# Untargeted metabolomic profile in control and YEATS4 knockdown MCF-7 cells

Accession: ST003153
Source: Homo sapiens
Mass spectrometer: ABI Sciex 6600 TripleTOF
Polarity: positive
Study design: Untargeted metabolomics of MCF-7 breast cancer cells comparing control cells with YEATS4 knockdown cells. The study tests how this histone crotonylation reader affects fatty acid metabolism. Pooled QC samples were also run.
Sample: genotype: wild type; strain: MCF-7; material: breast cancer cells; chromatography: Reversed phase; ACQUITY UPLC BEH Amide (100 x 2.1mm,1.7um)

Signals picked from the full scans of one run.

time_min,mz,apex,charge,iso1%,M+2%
7.95,888.828,4.2e4,3,141,-
7.95,508.023,2.1e4,-,-,-
7.95,637.839,2.0e4,2,63,-
7.99,971.422,2.1e4,2,110,-
7.99,864.152,1.5e4,-,-,-
7.99,437.276,1.4e4,2,52,-
7.99,1110.335,1.4e4,-,-,-
8.00,375.238,7.1e4,1,20,3
8.00,971.672,3.9e4,-,-,-
8.00,971.546,3.2e4,-,-,-
8.00,971.795,2.8e4,-,-,-
8.00,863.705,2.5e4,-,-,-
8.00,863.927,1.9e4,-,-,-
8.00,864.042,1.7e4,-,-,-
8.00,188.122,1.7e4,-,-,-
8.00,972.041,1.6e4,-,-,-
8.00,437.282,1.3e4,2,55,-
8.01,863.820,2.3e4,-,-,-
8.02,247.102,1.8e4,-,-,-
8.03,948.002,2.4e4,-,-,-
8.04,948.508,5.1e4,1,13,-
8.04,948.252,4.4e4,2,78,-
8.08,262.061,2.1e5,-,-,-
8.09,242.652,3.7e5,2,26,-
8.09,484.296,1.2e5,1,26,5
8.10,705.061,3.0e4,3,101,-
8.19,709.966,5.6e4,1,4,1
8.19,710.108,4.3e4,-,-,-
8.19,827.959,4.0e4,3,96,-
8.19,710.394,2.5e4,-,-,-
8.19,621.346,2.4e4,-,-,-
8.19,621.470,2.2e4,-,-,-
8.19,993.549,2.1e4,1,12,-
8.19,993.749,2.1e4,-,-,-
8.19,709.679,1.9e4,1,41,-
8.19,621.595,1.5e4,-,-,-
8.19,827.790,1.5e4,1,66,-
8.19,710.537,1.4e4,-,-,-
8.20,828.125,4.9e4,1,6,-
8.20,709.823,4.6e4,1,6,-
8.20,710.251,3.5e4,-,-,-
8.20,828.459,3.0e4,-,-,-
8.20,993.350,1.9e4,1,24,-
8.20,993.950,1.5e4,-,-,-
8.21,621.220,1.5e4,2,58,-
8.26,130.090,2.3e4,1,9,-
8.26,84.083,1.4e4,1,5,-
8.27,147.117,2.1e4,1,10,-
8.35,189.167,3.3e4,1,11,1
8.43,399.161,3.0e4,-,-,-
8.45,175.126,1.7e5,-,-,-
8.51,246.191,1.2e5,1,10,1
8.51,144.107,1.7e4,-,-,-
8.51,161.133,1.6e4,1,8,-
8.56,357.264,3.3e4,1,16,2
8.60,243.167,3.8e4,2,25,-
8.68,369.264,4.8e4,1,17,-
9.00,156.082,1.2e5,-,-,-
9.00,110.075,8.3e4,1,4,-
9.98,338.356,2.2e4,1,23,-
